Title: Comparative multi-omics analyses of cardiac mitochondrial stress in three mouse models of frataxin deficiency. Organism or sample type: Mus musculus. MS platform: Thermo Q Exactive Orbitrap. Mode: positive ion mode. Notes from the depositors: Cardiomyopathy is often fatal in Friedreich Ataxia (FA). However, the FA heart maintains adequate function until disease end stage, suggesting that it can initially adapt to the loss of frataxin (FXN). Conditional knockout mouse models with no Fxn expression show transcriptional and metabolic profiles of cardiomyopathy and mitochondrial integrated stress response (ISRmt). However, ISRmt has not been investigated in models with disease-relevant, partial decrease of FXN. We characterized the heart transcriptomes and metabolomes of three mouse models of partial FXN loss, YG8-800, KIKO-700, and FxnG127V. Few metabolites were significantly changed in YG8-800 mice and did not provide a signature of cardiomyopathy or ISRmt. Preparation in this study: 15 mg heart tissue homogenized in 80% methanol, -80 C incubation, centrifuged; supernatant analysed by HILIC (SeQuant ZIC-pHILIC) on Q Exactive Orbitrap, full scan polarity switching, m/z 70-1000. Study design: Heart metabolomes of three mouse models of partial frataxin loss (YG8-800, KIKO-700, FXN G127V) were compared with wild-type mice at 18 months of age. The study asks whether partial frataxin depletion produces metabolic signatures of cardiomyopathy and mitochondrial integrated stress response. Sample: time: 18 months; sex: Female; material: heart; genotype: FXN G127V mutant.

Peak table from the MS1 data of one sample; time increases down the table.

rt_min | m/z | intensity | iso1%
12.17 | 384.057 | 2.5e5 | -
12.17 | 176.055 | 1.2e5 | -
12.17 | 223.075 | 1.0e5 | -
12.17 | 477.061 | 5.4e4 | -
12.17 | 212.031 | 5.3e4 | -
12.19 | 315.059 | 2.2e5 | -
12.19 | 89.071 | 7.6e4 | -
12.19 | 771.115 | 5.4e4 | -
12.19 | 261.119 | 5.2e4 | -
12.19 | 133.074 | 5.1e4 | -
12.19 | 132.082 | 2.8e4 | -
12.21 | 600.051 | 1.4e5 | -
12.21 | 216.015 | 9.3e4 | -
12.21 | 622.034 | 6.9e4 | -
12.21 | 315.080 | 5.0e4 | -
12.21 | 446.066 | 3.2e4 | -
12.21 | 132.073 | 2.9e4 | -
12.23 | 234.025 | 2.2e5 | -
12.23 | 569.056 | 1.9e5 | -
12.23 | 536.079 | 1.4e5 | -
12.23 | 445.061 | 5.0e4 | -
12.23 | 519.127 | 4.8e4 | -
12.23 | 780.092 | 4.0e4 | -
12.23 | 151.050 | 3.6e4 | -
12.23 | 198.168 | 3.5e4 | -
12.23 | 760.221 | 3.5e4 | -
12.25 | 293.098 | 1.8e5 | -
12.25 | 342.070 | 1.8e5 | -
12.25 | 423.131 | 1.5e5 | -
12.25 | 213.040 | 1.4e5 | -
12.25 | 752.073 | 1.3e5 | 20
12.25 | 195.017 | 8.4e4 | -
12.25 | 661.055 | 8.0e4 | -
12.25 | 468.126 | 7.9e4 | -
12.25 | 850.109 | 6.6e4 | -
12.25 | 194.033 | 5.9e4 | -
12.25 | 347.025 | 5.6e4 | -
12.25 | 516.083 | 5.5e4 | -
12.25 | 559.107 | 5.2e4 | -
12.25 | 285.121 | 3.4e4 | -
12.25 | 373.322 | 3.4e4 | -
12.25 | 333.117 | 3.4e4 | -
12.25 | 113.035 | 3.3e4 | -
12.28 | 159.113 | 2.0e5 | -
12.28 | 322.074 | 1.9e5 | -
12.28 | 428.060 | 1.1e5 | -
12.28 | 684.120 | 7.1e4 | -
12.28 | 131.118 | 7.1e4 | -
12.28 | 214.099 | 3.7e4 | -
12.28 | 141.102 | 3.6e4 | -
12.28 | 184.090 | 3.5e4 | -
12.28 | 107.007 | 3.5e4 | -
12.28 | 200.092 | 3.2e4 | -
12.28 | 184.046 | 3.1e4 | -
12.30 | 227.223 | 1.9e5 | -
12.30 | 194.048 | 8.4e4 | -
12.30 | 210.076 | 3.9e4 | -
12.30 | 290.020 | 3.7e4 | -
12.30 | 123.078 | 2.8e4 | -
12.32 | 260.197 | 1.7e5 | -
12.32 | 510.028 | 1.7e5 | 26
12.32 | 732.077 | 9.2e4 | -
12.32 | 345.250 | 8.4e4 | -
12.32 | 262.051 | 8.3e4 | -
12.32 | 639.124 | 7.8e4 | -
12.32 | 327.029 | 6.7e4 | -
12.32 | 296.098 | 5.9e4 | -
12.32 | 199.039 | 5.8e4 | -
12.32 | 140.045 | 3.2e4 | -
12.32 | 212.085 | 3.2e4 | -
12.32 | 207.124 | 3.0e4 | -
12.34 | 615.155 | 2.1e5 | 26
12.34 | 491.033 | 1.9e5 | 22
12.34 | 507.010 | 7.2e4 | -
12.34 | 287.100 | 4.7e4 | -
12.34 | 278.087 | 3.9e4 | -
12.34 | 819.125 | 3.7e4 | -
12.34 | 452.084 | 3.7e4 | -
12.34 | 186.113 | 3.6e4 | -
12.34 | 218.154 | 3.5e4 | -
12.34 | 287.064 | 3.4e4 | -
12.34 | 136.057 | 3.3e4 | -
12.34 | 191.164 | 2.8e4 | -
12.36 | 207.078 | 5.6e4 | -
12.36 | 427.998 | 5.5e4 | -
12.36 | 183.062 | 4.7e4 | -
12.36 | 263.124 | 4.4e4 | -
12.36 | 177.087 | 3.6e4 | -
12.38 | 389.132 | 2.3e5 | 14
12.38 | 262.069 | 1.4e5 | -
12.38 | 668.079 | 1.1e5 | -
12.38 | 877.047 | 7.9e4 | 35
12.38 | 338.076 | 7.5e4 | -
12.38 | 672.072 | 7.0e4 | -
12.38 | 526.005 | 5.1e4 | -
12.38 | 420.332 | 4.6e4 | -
12.38 | 166.054 | 3.8e4 | -
12.40 | 625.116 | 3.6e5 | 20
12.40 | 684.256 | 1.0e5 | 39
12.40 | 263.029 | 6.5e4 | -
